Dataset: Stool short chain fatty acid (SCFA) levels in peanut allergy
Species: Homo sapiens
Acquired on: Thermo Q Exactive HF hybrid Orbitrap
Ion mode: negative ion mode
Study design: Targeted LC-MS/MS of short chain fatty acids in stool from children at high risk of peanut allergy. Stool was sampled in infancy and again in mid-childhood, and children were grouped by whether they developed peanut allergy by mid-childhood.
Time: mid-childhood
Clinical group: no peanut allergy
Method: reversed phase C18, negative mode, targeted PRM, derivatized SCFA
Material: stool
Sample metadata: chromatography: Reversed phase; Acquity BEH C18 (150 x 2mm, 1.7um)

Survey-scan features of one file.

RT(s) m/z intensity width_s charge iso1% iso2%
330 196.8936 8.4e3 3 - - -
330 430.9278 7.2e3 3 - - -
330 163.9402 7.0e3 4 - - -
330 333.8770 6.3e3 5 - - -
330 385.9384 5.9e3 3 - - -
330 196.9209 6.2e3 3 - - -
330 277.9394 8.5e3 7 - - -
330 178.0247 8.4e3 7 - - -
330 368.9187 8.0e3 16 - - -
330 237.9554 7.1e3 3 - - -
330 433.8360 7.0e3 2 - - -
330 250.9150 7.0e3 12 - - -
330 195.8099 6.9e3 7 - - -
330 235.8628 6.0e3 3 - - -
331 168.9473 7.6e3 2 - - -
331 187.8877 6.5e3 3 - - -
331 236.9357 6.1e3 2 - - -
331 460.8565 6.0e3 2 - - -
331 390.8913 5.9e3 2 - - -
331 438.8733 1.3e4 5 - - -
331 390.8739 9.3e3 13 - - -
331 366.8742 7.0e3 2 - - -
331 332.9156 6.9e3 4 - - -
331 217.0207 6.6e3 6 - - -
331 199.0966 8.2e3 21 - - -
331 333.9146 7.2e3 8 - - -
331 259.9089 6.2e3 2 - - -
331 321.9419 9.3e3 3 - - -
331 392.9510 7.4e3 5 - - -
331 213.0760 6.9e3 6 - - -
331 175.0600 6.8e3 6 - - -
331 226.1098 6.3e3 5 - - -
331 162.9071 6.1e3 5 - - -
332 278.9293 2.0e4 7 - - -
332 306.8582 7.0e3 13 - - -
332 181.0374 1.9e4 7 - - -
332 314.9347 1.1e4 6 - - -
332 304.9058 1.6e4 7 - - -
332 208.9160 7.1e3 4 - - -
332 294.0339 1.1e4 9 - - -
333 174.9960 1.9e4 19 - - -
333 182.0445 1.1e4 10 - - -
333 278.0178 9.4e3 6 - - -
333 279.9373 6.1e3 2 - - -
333 238.8704 8.3e3 12 - - -
333 236.1033 7.1e3 4 - - -
333 152.9242 6.4e3 4 - - -
333 165.8932 7.6e3 6 - - -
333 244.0398 1.3e4 9 - - -
333 340.8766 7.1e3 2 - - -
333 164.8350 6.6e3 3 - - -
333 375.8432 6.5e3 3 - - -
333 424.9108 6.5e3 2 - - -
333 318.9515 6.4e3 2 - - -
334 306.9028 1.0e4 9 - - -
334 321.9419 6.7e3 2 - - -
334 192.9700 6.1e3 4 - - -
334 411.8542 8.5e3 8 - - -
334 158.8917 7.4e3 10 - - -
334 164.0454 6.7e3 9 - - -
334 204.9658 6.3e3 3 - - -
334 245.8924 6.0e3 3 - - -
334 342.0313 9.1e3 4 - - -
334 400.9087 7.2e3 6 - - -
334 191.9301 7.0e3 9 - - -
335 242.8743 7.7e3 8 - - -
335 355.8546 7.6e3 16 - - -
335 173.0444 6.5e3 6 - - -
335 161.0444 6.2e3 3 - - -
335 239.0918 6.1e3 3 - - -
335 310.0207 1.3e4 4 - - -
335 233.9174 8.1e3 2 - - -
335 313.8799 7.8e3 7 - - -
335 287.9053 7.0e3 7 - - -
335 215.0665 6.4e3 2 - - -
335 179.9966 1.1e4 8 - - -
335 342.9470 1.0e4 59 - - -
335 388.0370 8.6e3 3 - - -
335 168.9476 8.1e3 3 - - -
335 324.9419 7.9e3 5 - - -
335 216.8884 7.7e3 12 - - -
335 163.9402 7.2e3 5 - - -
335 314.0989 7.1e3 2 - - -
335 289.8898 7.1e3 3 - - -
335 258.8915 6.8e3 6 - - -
335 238.0826 6.8e3 3 - - -
335 150.8853 6.7e3 2 - - -
335 284.9154 6.6e3 10 - - -
335 352.9115 6.2e3 2 - - -
335 222.9186 6.2e3 2 - - -
335 175.0600 7.3e3 6 - - -
335 159.0843 6.4e3 6 - - -
336 199.0966 9.1e3 7 - - -
336 430.9276 8.1e3 2 - - -
336 214.1440 7.9e3 9 - - -
336 237.9554 6.7e3 7 - - -
336 274.9597 6.0e3 5 - - -
336 383.8508 7.6e3 8 - - -
336 295.0252 6.7e3 2 - - -
336 187.0601 1.4e4 6 - - -
336 220.9231 8.8e3 4 - - -
336 219.8446 7.4e3 2 - - -
336 151.0388 6.9e3 6 - - -
336 284.9059 6.6e3 3 - - -
336 200.0094 5.9e3 3 - - -
337 329.1362 1.4e4 2 - - -
337 174.9972 1.1e4 2 - - -
337 235.8606 8.4e3 12 - - -
337 236.1033 8.0e3 3 - - -
337 181.0165 7.4e3 2 - - -
337 196.8936 7.1e3 6 - - -
337 392.1319 6.9e3 1 - - -
337 317.9215 7.8e3 13 - - -
337 187.9408 7.7e3 21 - - -
337 253.1750 7.3e3 2 - - -
337 169.8326 6.5e3 7 - - -
338 174.9134 1.8e4 10 - - -
338 259.8156 6.3e3 4 - - -
338 196.8841 6.0e3 4 - - -
338 385.8793 9.9e3 76 - - -
338 187.8877 7.3e3 4 - - -
338 426.8475 6.8e3 3 - - -
338 209.0116 6.7e3 7 - - -
338 306.8581 6.4e3 5 - - -
338 187.9103 6.1e3 5 - - -
338 331.0890 1.3e4 3 - - -
338 336.0808 8.6e3 2 - - -
339 226.8993 6.9e3 6 - - -
339 423.8424 6.4e3 2 - - -
339 390.8914 6.6e3 2 - - -
339 346.1151 8.8e3 3 - - -
339 217.0709 7.7e3 7 - - -
339 385.9384 6.6e3 2 - - -
339 256.9201 6.2e3 4 - - -
339 215.0665 6.2e3 2 - - -
339 214.9526 6.0e3 2 - - -
340 257.1025 9.6e3 32 - - -
340 345.8637 8.0e3 11 - - -
340 417.9244 6.5e3 9 - - -
340 273.0626 1.6e4 3 - - -
340 272.8798 8.9e3 6 - - -
341 163.9401 7.7e3 3 - - -
341 247.8896 6.5e3 5 - - -
341 273.9228 6.3e3 4 - - -
341 266.9940 8.7e3 8 - - -
341 195.8099 7.6e3 4 - - -
341 179.0339 6.6e3 3 - - -
341 236.9115 6.5e3 3 - - -
342 180.9286 1.3e4 11 - - -
342 470.8854 9.4e3 16 - - -
342 367.9058 6.9e3 5 - - -
342 249.9043 2.1e4 154 - - -
342 301.0745 9.1e3 14 - - -
342 350.9232 8.9e3 6 - - -
342 369.9051 8.2e3 7 - - -
342 231.0867 7.9e3 2 - - -
342 469.9123 7.6e3 13 - - -
342 198.9216 6.8e3 1 - - -
342 356.9234 1.5e4 14 - - -
342 385.9382 8.9e3 2 - - -
342 234.1574 8.7e3 24 - - -
342 464.8684 8.0e3 21 - - -
342 320.8904 7.6e3 2 - - -
343 222.8851 2.3e4 170 - - -
343 187.9334 2.1e4 157 - - -
343 424.9109 1.1e4 3 - - -
343 210.9827 1.1e4 56 - - -
343 368.9186 1.0e4 10 - - -
343 294.9693 8.3e3 2 - - -
343 430.9275 8.1e3 5 - - -
343 269.0484 7.4e3 3 - - -
343 265.0937 2.2e4 3 - - -
343 358.8603 1.5e4 3 - - -
343 178.8143 1.5e4 16 - - -
343 155.8729 1.3e4 7 - - -
343 391.8963 1.3e4 33 - - -
343 272.8797 7.4e3 2 - - -
343 316.8963 2.0e4 111 - - -
343 291.8740 8.4e3 14 - - -
343 174.9329 7.4e3 6 - - -
343 296.9715 1.3e4 6 - - -
343 458.8885 9.8e3 2 - - -
344 430.1134 1.4e4 6 - - -
344 218.9335 1.2e4 40 - - -
344 278.9995 1.2e4 9 - - -
344 388.8733 1.2e4 6 - - -
344 188.8868 1.0e4 4 - - -
344 197.8112 9.5e3 4 - - -
344 215.0663 8.4e3 2 - - -
344 183.9134 8.2e3 12 - - -
344 396.8811 2.1e4 111 - - -
344 210.9362 1.8e4 38 - - -
344 236.0460 1.6e4 2 - - -
344 227.0529 1.4e4 26 - - -
344 181.0156 1.4e4 10 - - -
344 197.8072 1.3e4 2 - - -
344 174.9139 1.3e4 2 - - -
344 196.3425 1.1e4 4 - - -
344 288.9142 1.0e4 68 - - -
344 300.9959 1.0e4 3 - - -
344 452.8711 9.1e3 15 - - -
344 294.9737 1.8e4 6 - - -
344 384.8929 1.4e4 3 - - -
344 168.9190 1.3e4 7 - - -
344 159.9806 1.0e4 13 - - -
344 277.0935 9.7e3 3 - - -
345 477.9725 2.2e4 5 - - -
345 215.0916 2.1e4 60 - - -
345 174.9962 1.9e4 6 - - -
345 207.0112 1.7e4 22 - - -
345 166.9421 1.2e4 5 - - -
345 333.0504 1.1e4 7 - - -
345 234.0426 1.1e4 3 - - -
345 235.1132 8.2e3 3 - - -
345 333.9145 7.9e3 1 - - -
345 175.0601 7.5e3 2 - - -
345 298.9430 2.2e4 75 - - -
345 372.9955 1.8e4 5 - - -
345 333.9660 1.5e4 6 - - -
345 389.8908 1.3e4 3 - - -
345 202.9599 1.2e4 14 - - -
345 295.9817 1.1e4 4 - - -
345 369.9767 1.0e4 2 - - -
345 324.9417 1.0e4 6 - - -
345 288.9719 1.0e4 3 - - -
345 450.0705 9.6e3 3 - - -
345 168.9472 7.7e3 8 - - -
345 176.0454 7.2e3 3 - - -
345 322.9036 2.3e4 6 - - -
345 262.0753 1.6e4 8 - - -
345 150.9456 1.5e4 117 - - -
345 273.0976 1.3e4 27 - - -
345 393.1432 1.2e4 3 - - -
345 432.1386 1.1e4 5 - - -
345 240.9241 1.1e4 39 - - -
345 308.9113 1.1e4 11 - - -
345 259.0131 1.0e4 4 - - -
345 297.0000 1.0e4 4 - - -
345 150.0183 9.4e3 3 - - -
345 343.8929 9.0e3 2 - - -
345 166.9600 7.7e3 4 - - -
345 151.0499 2.5e4 5 - - -
345 299.0005 2.3e4 6 - - -
345 292.0240 1.5e4 4 - - -
345 399.9564 1.4e4 7 - - -
345 273.1339 1.4e4 6 - - -
345 163.9402 8.0e3 2 - - -
345 329.1540 7.7e3 3 - - -
346 228.9595 1.9e4 5 - - -
346 153.0625 1.6e4 5 - - -
346 277.0015 1.5e4 6 - - -
346 180.9289 1.3e4 14 - - -
346 182.8957 1.3e4 4 - - -
346 156.0654 1.2e4 3 - - -
346 225.9148 9.9e3 6 - - -
346 470.8854 9.8e3 4 - - -
346 274.9597 8.3e3 3 - - -
346 162.9069 8.1e3 2 - - -
346 271.0641 2.2e4 35 - - -
346 222.9185 1.1e4 2 - - -
346 431.1263 1.1e4 4 - - -
346 411.8930 1.1e4 1 - - -
346 318.9213 2.0e4 7 - - -
346 362.9019 1.8e4 54 - - -
346 328.9502 1.5e4 6 - - -
346 225.0068 1.2e4 1 - - -
346 390.9008 1.2e4 30 - - -
346 430.8597 1.2e4 20 - - -
346 350.9231 9.8e3 24 - - -
346 389.1212 9.4e3 3 - - -
346 464.8686 9.1e3 2 - - -
346 231.8625 8.8e3 30 - - -
346 292.9449 2.4e4 3 - - -
346 320.0648 2.1e4 3 - - -
346 199.9385 1.6e4 4 - - -
346 463.8951 1.3e4 25 - - -
346 265.9271 1.0e4 51 - - -
346 187.0133 8.1e3 2 - - -
346 179.0338 7.2e3 3 - - -
347 174.9142 1.9e4 4 - - -
347 206.0560 1.8e4 4 - - -
347 398.0810 1.5e4 2 - - -
347 162.9112 1.5e4 8 - - -
347 180.9114 1.1e4 9 - - -
347 159.9640 1.1e4 21 - - -
347 187.0601 9.6e3 56 - - -
347 168.9472 8.9e3 2 - - -
347 306.8580 6.5e3 2 - - -
347 217.1073 1.8e4 11 - - -
347 297.9612 1.0e4 10 - - -
347 187.8877 8.5e3 3 - - -
348 189.0758 1.2e4 11 - - -
348 452.8712 8.9e3 3 - - -
348 320.8903 7.5e3 8 - - -
348 174.9964 1.8e4 3 - - -
348 200.1651 1.0e4 4 - - -
348 258.8915 9.0e3 2 - - -
348 203.3269 7.9e3 2 - - -
348 295.8811 7.7e3 26 - - -
348 175.0600 7.5e3 3 - - -
348 294.9694 6.2e3 2 - - -
348 317.9214 6.1e3 3 - - -
348 317.8916 1.7e4 234 - - -
348 438.8733 1.2e4 24 - - -
348 391.8962 1.1e4 5 - - -
348 183.9134 1.0e4 19 - - -
348 399.9192 1.0e4 57 - - -
348 204.8918 9.8e3 28 - - -
348 390.8737 8.4e3 4 - - -
348 218.8731 7.1e3 3 - - -
348 168.9468 7.0e3 1 - - -
348 209.0116 6.5e3 7 - - -
348 298.8868 1.7e4 67 - - -
348 172.8668 8.3e3 43 - - -
348 165.9294 8.2e3 26 - - -
348 201.9051 8.2e3 2 - - -
348 301.9051 7.7e3 9 - - -
348 208.9160 6.7e3 5 - - -
349 454.2565 2.4e4 2 - - -
349 267.9232 8.4e3 19 - - -
349 166.0133 6.8e3 2 - - -
349 171.9399 1.2e4 30 - - -
349 288.9141 1.0e4 16 - - -
349 307.8554 9.9e3 32 - - -
349 220.9231 8.4e3 34 - - -
349 231.0867 7.7e3 29 - - -
349 191.9301 6.0e3 6 - - -
349 318.8743 9.6e3 64 - - -
349 301.0746 7.5e3 11 - - -
349 198.9217 6.9e3 20 - - -
349 273.9228 6.8e3 5 - - -
350 237.8969 1.3e4 49 - - -
350 213.0371 7.3e3 4 - - -
350 366.8742 5.9e3 3 - - -
350 268.9202 7.1e3 1 - - -
350 377.8568 6.3e3 3 - - -
350 240.9240 9.9e3 40 - - -
350 159.8926 8.4e3 45 - - -
350 324.9419 7.7e3 6 - - -
350 426.8476 7.7e3 7 - - -
350 352.8727 7.1e3 26 - - -
350 215.0665 6.7e3 6 - - -
350 236.1033 6.3e3 8 - - -
351 384.8619 7.4e3 45 - - -
351 333.8769 6.6e3 3 - - -
351 213.0760 7.9e3 7 - - -
351 274.9597 7.0e3 3 - - -
351 462.8783 6.9e3 9 - - -
351 317.9214 6.7e3 27 - - -
351 196.8936 6.9e3 4 - - -
351 387.8757 6.7e3 4 - - -
351 369.8603 6.5e3 1 - - -
351 187.9103 6.3e3 2 - - -
351 383.8508 6.2e3 5 - - -
352 305.0635 2.2e4 6 - - -
352 244.9596 1.0e4 26 - - -
352 282.9492 7.7e3 8 - - -
352 222.9186 7.4e3 7 - - -
352 217.0709 6.3e3 3 - - -
352 157.0857 6.2e3 4 - - -
352 287.9052 6.9e3 14 - - -
352 233.9174 6.7e3 5 - - -
352 291.8645 6.6e3 5 - - -
352 154.0133 6.1e3 4 - - -
352 175.0600 6.1e3 4 - - -
352 279.9541 8.2e3 10 - - -
352 238.8703 7.4e3 4 - - -
352 226.1098 7.2e3 3 - - -
352 259.9088 6.4e3 3 - - -
352 398.8858 5.9e3 2 - - -
352 219.8618 1.0e4 62 - - -
352 234.1573 9.0e3 24 - - -
352 166.0133 7.0e3 2 - - -
352 375.8431 6.7e3 2 - - -
352 150.8853 5.9e3 2 - - -
353 160.8915 8.9e3 56 - - -
353 312.8750 7.3e3 5 - - -
353 173.0444 7.2e3 14 - - -
353 163.9401 6.8e3 3 - - -
353 246.9228 6.6e3 5 - - -
353 154.9892 1.3e4 48 - - -
353 261.8918 1.3e4 53 - - -
353 320.0857 6.8e3 2 - - -
353 163.0388 6.4e3 10 - - -
354 351.0941 8.0e3 3 - - -
354 390.8738 7.8e3 13 - - -
354 288.0752 2.1e4 3 - - -
354 164.8349 6.8e3 6 - - -
354 368.0841 6.9e3 2 - - -
354 228.0409 7.6e3 6 - - -
354 315.8769 6.0e3 3 - - -
354 241.1075 6.0e3 3 - - -
354 444.8904 6.0e3 7 - - -
355 236.9357 6.6e3 3 - - -
355 383.8508 6.3e3 6 - - -
355 169.8325 9.7e3 59 - - -
355 168.9474 7.3e3 3 - - -
355 203.8434 6.7e3 10 - - -
355 166.0133 7.4e3 5 - - -
355 373.9045 6.2e3 7 - - -
